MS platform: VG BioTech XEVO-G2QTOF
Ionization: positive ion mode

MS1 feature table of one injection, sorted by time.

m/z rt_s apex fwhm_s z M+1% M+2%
113.964 398 3.8e2 1 - - -
154.990 398 4.1e2 1 - - -
159.965 398 3.8e2 1 - - -
130.008 398 2.6e2 2 - - -
169.972 399 3.0e2 1 - - -
199.988 399 3.6e2 1 - - -
182.985 400 6.5e2 5 - - -
137.988 400 2.9e2 3 - - -
157.999 400 2.7e2 1 - - -
184.986 400 4.6e2 9 - - -
186.984 400 2.7e2 0 - - -
154.988 400 3.4e2 1 - - -
111.523 400 3.2e2 1 - - -
169.978 401 3.8e2 5 - - -
159.969 401 2.8e2 1 - - -
171.990 401 4.1e2 1 - - -
199.989 401 4.5e2 4 - - -
182.985 402 5.2e2 2 - - -
110.522 402 3.1e2 2 - - -
141.960 402 4.1e2 3 - - -
156.966 403 2.8e2 2 - - -
141.956 403 2.9e2 1 - - -
156.967 404 3.1e2 1 - - -
171.997 404 3.0e2 1 - - -
159.964 405 2.9e2 1 - - -
156.964 405 3.0e2 1 - - -
111.521 405 2.8e2 1 - - -
223.990 405 2.8e2 1 - - -
182.989 406 4.6e2 1 - - -
139.987 406 2.6e2 2 - - -
169.977 406 3.8e2 4 - - -
137.989 406 3.3e2 2 - - -
111.523 406 3.4e2 2 - - -
158.003 407 4.3e2 4 - - -
110.522 407 2.8e2 0 - - -
171.992 407 3.3e2 4 - - -
130.007 408 2.8e2 1 - - -
111.520 408 3.1e2 1 - - -
156.966 408 2.9e2 2 - - -
171.149 409 2.9e2 2 - - -
176.973 409 2.7e2 1 - - -
137.988 410 3.5e2 1 - - -
159.964 411 3.4e2 0 - - -
158.001 411 3.6e2 3 - - -
156.966 411 3.0e2 1 - - -
110.521 412 3.6e2 1 - - -
171.994 412 3.8e2 2 - - -
171.150 412 3.2e2 1 - - -
113.964 412 3.1e2 1 - - -
111.522 412 2.8e2 3 - - -
317.055 413 3.5e2 1 - - -
184.987 413 4.4e2 5 - - -
169.977 413 2.9e2 2 - - -
159.965 413 2.7e2 0 - - -
159.963 414 2.7e2 2 - - -
184.989 414 4.2e2 1 - - -
127.039 414 3.6e2 1 - - -
110.521 414 2.9e2 2 - - -
317.051 414 3.8e2 2 - - -
335.063 415 3.0e2 1 - - -
171.994 415 3.6e2 1 - - -
182.988 415 4.7e2 1 1 15 -
335.056 415 3.0e2 1 - - -
169.977 416 2.8e2 2 - - -
171.149 416 2.8e2 3 - - -
113.962 417 2.8e2 1 - - -
199.988 417 3.5e2 3 - - -
171.994 417 3.9e2 1 - - -
154.991 418 4.3e2 4 - - -
113.964 418 3.6e2 1 - - -
184.990 418 5.0e2 1 - - -
158.003 418 4.2e2 0 - - -
199.989 418 3.4e2 1 - - -
159.967 419 3.3e2 1 - - -
228.198 419 3.2e2 0 - - -
171.994 419 3.7e2 1 - - -
111.521 419 4.2e2 1 - - -
169.976 419 3.3e2 1 - - -
137.990 419 2.9e2 1 - - -
159.964 419 3.5e2 1 - - -
228.195 420 3.9e2 1 1 23 -
182.988 420 4.8e2 2 - - -
110.522 420 2.7e2 3 - - -
137.987 420 3.5e2 0 - - -
182.984 421 4.8e2 2 - - -
159.967 421 2.7e2 1 - - -
171.150 421 2.7e2 2 - - -
111.520 421 3.2e2 2 - - -
139.986 421 2.7e2 1 - - -
141.959 422 5.2e2 4 - - -
171.994 422 3.4e2 2 - - -
128.953 422 4.3e2 1 - - -
111.521 422 3.4e2 1 - - -
137.989 422 2.7e2 1 - - -
128.951 423 4.3e2 2 - - -
112.518 423 3.4e2 1 - - -
110.521 423 2.8e2 1 - - -
182.986 423 5.1e2 2 - - -
113.964 424 3.7e2 1 - - -
169.978 425 3.4e2 2 - - -
113.963 425 4.0e2 1 - - -
182.986 426 5.1e2 5 1 18 -
154.991 426 5.5e2 1 - - -
139.989 426 3.2e2 1 - - -
141.959 427 4.9e2 5 - - -
130.966 427 5.6e2 1 - - -
156.966 427 3.2e2 2 - - -
159.964 427 3.5e2 1 - - -
137.986 427 2.7e2 4 - - -
199.987 428 5.2e2 2 - - -
158.004 428 3.8e2 4 - - -
111.521 428 4.6e2 2 - - -
154.991 428 6.0e2 1 - - -
159.967 428 2.8e2 1 - - -
184.986 428 5.2e2 2 - - -
110.520 429 3.2e2 0 - - -
169.978 429 3.0e2 6 - - -
223.992 429 2.6e2 1 - - -
234.101 430 4.5e2 3 1 24 -
199.989 430 3.4e2 2 - - -
113.964 431 3.5e2 4 - - -
111.524 431 3.2e2 3 - - -
159.964 431 3.5e2 2 - - -
154.990 431 3.5e2 1 - - -
111.521 432 3.0e2 2 - - -
139.989 432 2.7e2 1 - - -
171.994 432 2.8e2 2 - - -
158.156 433 3.2e2 1 - - -
159.966 433 3.5e2 1 - - -
137.987 433 4.2e2 2 - - -
199.988 433 5.3e2 1 - - -
182.981 433 2.7e2 1 1 13 -
157.999 434 3.1e2 1 - - -
113.964 434 2.8e2 3 - - -
171.989 434 2.7e2 1 - - -
171.149 434 2.8e2 2 - - -
169.974 434 2.8e2 1 1 18 -
171.151 434 3.3e2 0 - - -
113.016 435 3.3e2 1 - - -
137.989 435 3.6e2 2 - - -
156.966 435 3.2e2 2 - - -
214.090 436 3.4e2 1 - - -
110.522 436 4.8e2 1 - - -
199.985 436 3.9e2 0 - - -
171.152 436 2.7e2 1 - - -
288.292 437 3.9e2 2 - - -
182.986 438 5.2e2 4 - - -
154.991 438 4.2e2 2 - - -
137.986 438 2.9e2 3 - - -
199.991 438 2.8e2 1 - - -
169.978 438 2.8e2 1 - - -
171.991 438 2.9e2 1 - - -
159.964 438 3.6e2 3 - - -
130.966 438 6.6e2 15 - - -
199.987 438 3.6e2 2 - - -
140.999 438 4.8e2 3 - - -
111.521 438 3.5e2 2 - - -
288.292 439 3.0e2 1 - - -
158.028 439 4.3e2 3 - - -
113.963 439 2.9e2 4 - - -
335.060 439 2.9e2 1 - - -
128.953 440 3.4e2 1 - - -
158.025 440 4.1e2 2 - - -
169.976 440 3.8e2 1 - - -
184.988 441 4.2e2 1 - - -
154.988 441 3.8e2 1 - - -
137.985 441 3.4e2 1 - - -
171.993 441 3.5e2 1 - - -
110.521 441 3.3e2 1 - - -
184.986 443 4.7e2 2 - - -
169.980 443 3.6e2 1 - - -
128.951 443 4.0e2 1 - - -
158.004 443 3.9e2 1 - - -
182.986 443 5.6e2 4 - - -
199.990 443 3.5e2 1 - - -
156.967 443 2.9e2 3 - - -
113.964 443 2.9e2 2 - - -
182.961 444 2.8e2 1 - - -
214.087 444 3.0e2 1 - - -
169.977 445 3.4e2 1 - - -
182.986 445 5.0e2 1 - - -
199.985 445 3.3e2 2 - - -
154.990 445 4.3e2 2 - - -
184.987 445 4.7e2 2 - - -
111.521 446 4.6e2 2 - - -
171.992 446 3.8e2 1 - - -
184.984 447 4.2e2 1 - - -
112.520 447 3.3e2 1 - - -
171.152 447 3.5e2 1 - - -
113.016 447 3.4e2 1 - - -
182.982 447 3.3e2 1 - - -
110.522 447 3.0e2 1 - - -
171.990 448 2.8e2 1 - - -
199.988 448 4.7e2 3 - - -
171.994 448 4.2e2 1 - - -
110.522 449 3.5e2 0 - - -
111.525 449 2.7e2 1 - - -
159.963 449 4.0e2 1 - - -
113.016 449 2.9e2 3 - - -
111.521 449 4.5e2 2 - - -
199.991 450 4.0e2 1 - - -
139.985 450 3.8e2 1 - - -
156.967 450 2.7e2 1 - - -
186.981 450 2.7e2 2 - - -
158.002 450 4.0e2 3 - - -
171.993 450 2.8e2 1 - - -
154.989 450 4.8e2 2 - - -
110.522 451 3.6e2 1 - - -
199.986 451 3.4e2 3 - - -
113.964 451 3.1e2 1 - - -
156.966 451 3.4e2 1 - - -
159.963 452 3.6e2 1 - - -
169.979 452 3.6e2 2 - - -
113.018 452 2.7e2 1 - - -
169.977 452 2.7e2 2 - - -
112.520 452 2.7e2 2 - - -
171.993 453 2.9e2 2 - - -
111.520 453 5.1e2 1 - - -
159.967 454 2.8e2 1 - - -
169.975 454 2.9e2 2 - - -
128.950 454 4.8e2 1 - - -
156.965 454 3.1e2 2 - - -
139.986 454 3.6e2 1 - - -
128.954 455 3.1e2 1 - - -
113.018 455 2.9e2 2 - - -
186.982 455 2.7e2 1 - - -
214.255 456 3.9e2 1 - - -
111.523 456 5.1e2 1 - - -
214.089 456 2.7e2 1 - - -
171.993 456 4.4e2 2 - - -
139.987 456 3.7e2 1 - - -
156.965 457 3.7e2 1 - - -
111.520 457 3.5e2 2 - - -
169.976 457 4.2e2 1 - - -
139.989 457 3.1e2 3 - - -
171.995 457 3.0e2 2 - - -
158.004 458 2.8e2 1 - - -
154.990 458 4.3e2 2 - - -
110.522 458 3.0e2 2 - - -
199.988 458 3.6e2 1 - - -
113.963 458 3.0e2 2 - - -
171.992 458 3.1e2 1 - - -
110.519 459 2.7e2 1 - - -
113.016 459 4.2e2 3 - - -
199.989 459 3.7e2 5 - - -
182.987 460 4.1e2 1 - - -
156.968 460 3.4e2 1 - - -
128.950 460 4.9e2 1 - - -
159.963 460 3.0e2 3 - - -
171.994 460 2.8e2 1 - - -
141.959 460 5.5e2 2 - - -
186.985 461 2.8e2 1 - - -
112.519 461 2.9e2 2 - - -
113.017 461 3.3e2 1 - - -
169.979 461 3.5e2 2 - - -
184.986 461 6.0e2 6 - - -
110.521 462 3.6e2 1 - - -
130.007 462 3.3e2 1 - - -
171.150 462 3.7e2 1 - - -
156.967 463 3.0e2 1 - - -
182.985 463 5.9e2 4 - - -
177.057 463 4.3e2 1 - - -
158.003 463 3.8e2 2 - - -
139.989 463 3.0e2 1 - - -
171.149 464 3.2e2 1 - - -
159.970 465 3.2e2 1 - - -
169.978 465 3.6e2 2 - - -
111.521 465 5.5e2 2 - - -
113.965 465 2.6e2 1 - - -
137.987 465 4.0e2 2 - - -
154.990 466 5.3e2 3 - - -
139.987 466 3.0e2 3 - - -
177.055 466 6.0e2 4 - - -
113.964 466 3.9e2 1 - - -
182.985 467 5.1e2 3 - - -
158.003 467 3.3e2 1 1 14 -
110.522 467 3.9e2 2 - - -
149.020 467 2.6e2 1 - - -
149.027 467 3.4e2 0 - - -
182.987 468 4.6e2 1 - - -
184.982 468 3.7e2 1 - - -
113.016 468 3.5e2 1 - - -
199.989 468 3.7e2 2 - - -
156.966 468 3.4e2 1 - - -
111.524 468 3.1e2 1 - - -
171.992 469 2.9e2 2 - - -
184.983 469 3.1e2 1 - - -
110.520 470 3.7e2 1 - - -
137.988 470 2.7e2 2 - - -
186.982 470 2.9e2 0 - - -
137.989 471 3.6e2 1 - - -
169.978 471 3.7e2 2 - - -
113.963 471 2.9e2 2 - - -
158.005 472 4.2e2 1 - - -
171.994 472 3.2e2 3 - - -
241.884 472 2.7e2 2 - - -
199.988 472 4.3e2 3 1 22 -
316.286 472 3.2e2 1 - - -
111.521 473 4.9e2 1 - - -
158.002 473 2.9e2 1 - - -
139.988 473 3.7e2 3 - - -
186.983 473 2.9e2 1 - - -
137.988 473 2.8e2 2 - - -
141.957 474 3.4e2 1 - - -
169.979 474 2.8e2 1 - - -
186.979 474 2.9e2 3 - - -
184.989 474 4.7e2 1 - - -
110.521 474 3.2e2 2 - - -
128.949 475 3.6e2 1 - - -
182.986 475 4.4e2 1 - - -
186.981 476 3.6e2 1 - - -
159.967 476 2.7e2 1 - - -
113.017 477 3.7e2 1 - - -
139.987 477 3.5e2 1 - - -
154.987 477 3.2e2 1 - - -
110.522 477 4.1e2 2 - - -
111.522 477 5.1e2 1 - - -
154.992 478 4.6e2 1 - - -
171.149 478 3.5e2 1 - - -
158.004 478 4.4e2 2 - - -
113.963 478 4.4e2 1 - - -
141.959 479 4.6e2 3 - - -
113.019 479 2.8e2 2 - - -
130.969 479 5.1e2 1 - - -
169.977 479 3.5e2 3 - - -
171.993 479 3.4e2 5 - - -
182.985 479 5.1e2 4 - - -
112.518 479 2.9e2 1 - - -
186.980 480 2.7e2 2 - - -
111.523 480 4.7e2 2 - - -
128.951 480 4.4e2 1 - - -
141.958 480 4.5e2 6 - - -
141.956 481 3.2e2 1 - - -
186.983 481 3.0e2 1 - - -
171.992 482 3.1e2 3 - - -
171.150 482 2.7e2 2 - - -
186.983 482 3.1e2 1 - - -
199.987 482 3.6e2 2 - - -
159.967 483 2.8e2 1 - - -
111.523 483 4.1e2 1 - - -
158.004 483 2.8e2 2 - - -
113.018 483 3.4e2 2 - - -
128.950 484 3.3e2 1 - - -
111.521 484 4.8e2 3 - - -
159.966 485 2.9e2 1 - - -
154.990 485 4.1e2 5 - - -
171.992 485 3.1e2 0 - - -
113.964 485 3.0e2 2 - - -
169.977 485 3.3e2 1 - - -
130.966 486 5.9e2 1 - - -
199.988 486 3.3e2 2 - - -
128.951 486 3.9e2 1 - - -
110.521 486 4.4e2 2 - - -
141.960 486 4.2e2 3 - - -
139.988 487 3.4e2 4 - - -
171.149 487 2.6e2 4 - - -
158.003 487 3.8e2 2 - - -
169.979 488 3.3e2 2 - - -
137.987 488 2.8e2 2 - - -
110.521 488 3.2e2 1 - - -
141.959 488 5.6e2 2 - - -
113.017 488 3.8e2 4 - - -
139.987 489 3.2e2 2 - - -
186.984 489 2.7e2 1 - - -
126.973 489 3.0e2 1 - - -
199.986 489 4.2e2 1 - - -
112.516 489 2.7e2 1 - - -
113.966 489 3.2e2 1 - - -
158.002 490 2.7e2 3 - - -
113.963 490 2.7e2 2 - - -
182.987 491 4.8e2 2 - - -
128.952 491 3.3e2 6 - - -
139.987 492 4.1e2 3 - - -
171.149 492 3.2e2 2 - - -
199.989 492 3.8e2 1 - - -
111.521 492 6.2e2 3 - - -
113.015 492 3.0e2 1 - - -
182.984 492 5.3e2 1 - - -
186.984 493 2.9e2 1 - - -
169.976 493 2.9e2 2 - - -
113.017 493 2.8e2 1 - - -
128.949 494 3.2e2 1 - - -
110.520 494 4.3e2 2 - - -
158.004 494 3.0e2 2 - - -
141.961 494 4.1e2 1 - - -
158.001 494 3.0e2 0 - - -
199.988 495 3.1e2 2 - - -
111.523 495 3.9e2 1 - - -
186.981 495 2.8e2 2 - - -
130.006 495 2.9e2 1 - - -
109.022 495 2.7e2 1 - - -
139.987 495 3.5e2 3 - - -
111.521 495 5.1e2 1 - - -
182.985 496 5.3e2 3 - - -
113.016 496 3.6e2 2 - - -
159.969 496 3.4e2 1 - - -
184.984 496 5.0e2 1 - - -
110.522 496 4.2e2 1 - - -
154.987 496 3.7e2 2 - - -
130.963 497 3.4e2 1 - - -
